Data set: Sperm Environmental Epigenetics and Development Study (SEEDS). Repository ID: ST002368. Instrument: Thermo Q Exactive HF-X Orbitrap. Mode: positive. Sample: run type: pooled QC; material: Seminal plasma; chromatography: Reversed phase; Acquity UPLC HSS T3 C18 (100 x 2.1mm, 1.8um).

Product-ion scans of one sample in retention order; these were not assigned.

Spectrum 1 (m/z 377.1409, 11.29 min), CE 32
strong (>30%): 345.1133 359.2187 363.1249
medium (5-30%): 72.9370 99.0804 166.9776 212.1324 327.1049 341.2105 343.0990
weak (<5%): 67.0539 81.0702 109.0663 144.1792 160.0257 220.9847 279.0812

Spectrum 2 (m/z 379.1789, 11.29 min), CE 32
strong (>30%): 347.1519 365.1615
medium (5-30%): 215.0602 277.1073 295.1248 329.1431
weak (<5%): 56.9650 195.0325 197.0469 213.0442 214.0492 247.1015 275.1313 277.1584 293.1437 303.1694 309.1410

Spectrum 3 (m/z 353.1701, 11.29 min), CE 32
strong (>30%): 321.1151 335.1573 339.1256
medium (5-30%): 67.0546 72.9374 184.9897 283.1319 303.1043 317.2137 335.2185
weak (<5%): 70.9579 81.0701 91.0544 105.0694 166.9803 168.9959 178.9793 196.9895 255.0883 319.1022 321.2017 325.1857

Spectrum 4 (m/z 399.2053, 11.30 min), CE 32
strong (>30%): 305.1423 323.1533 331.1577 349.1689 367.1799 385.1897
medium (5-30%): 287.1321 313.1472
weak (<5%): 269.1218 295.1328 301.1505 337.1659 341.1636 381.2006

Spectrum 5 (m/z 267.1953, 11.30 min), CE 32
strong (>30%): 119.0856 133.1013 147.1168 203.1794 231.1744 249.1853
medium (5-30%): 67.0544 81.0699 91.0542 93.0698 95.0857 105.0697 107.0854 109.1015 121.1016 135.1170 161.0965 161.1328 165.0916 179.1063 187.1483 213.1641

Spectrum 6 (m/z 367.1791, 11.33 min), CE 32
strong (>30%): 305.1432 323.1577 331.1603 349.1721
medium (5-30%): 140.9847 143.0019 170.9949 173.0125 174.9918 181.0525 185.0144 189.0049 197.0136 199.0281 211.0260 287.1320 295.1276 313.1490
weak (<5%): 84.0388

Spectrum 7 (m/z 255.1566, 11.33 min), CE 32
strong (>30%): 84.9596 139.0729 196.9201 227.0215 240.9393 241.0377
medium (5-30%): 80.9477 123.0808 127.0371 134.9796 171.1163 194.9999 196.9562 208.9778 211.0301 212.9431 213.0104 222.9940 223.0610 225.0416 237.0749 237.1594

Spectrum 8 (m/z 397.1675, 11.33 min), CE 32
strong (>30%): 347.1396 365.1599 383.1716 397.1731
medium (5-30%): 72.9370 239.0549 251.0525 289.1665 303.1046 307.1745 311.2055 315.1825 321.1187 329.1279 333.1933 335.3830 351.2045 379.1704
weak (<5%): 56.9656 190.1336 325.1952 369.2139

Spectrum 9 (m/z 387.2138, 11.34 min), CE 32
strong (>30%): 355.1879
medium (5-30%): 285.1443 317.1018 343.1636 369.1334

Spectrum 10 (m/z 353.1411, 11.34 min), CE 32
strong (>30%): 283.1287 321.1140 335.2146 339.1210
medium (5-30%): 72.9369 82.8875 119.0867 184.9883 299.1970 303.1035 317.2047

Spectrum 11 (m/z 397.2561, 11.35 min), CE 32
strong (>30%): 303.1221 321.1360 365.1637 383.1745
medium (5-30%): 56.9651 223.1019 259.1385 275.1316 277.1486 285.1609 311.1303 329.1420 347.1523
weak (<5%): 205.0907 241.1163 249.1168 257.1205 267.1395 273.1169 293.1279 335.1552 379.1793

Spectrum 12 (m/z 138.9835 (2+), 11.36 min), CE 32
strong (>30%): 50.5913 53.9600 56.5925 68.6771 111.7799
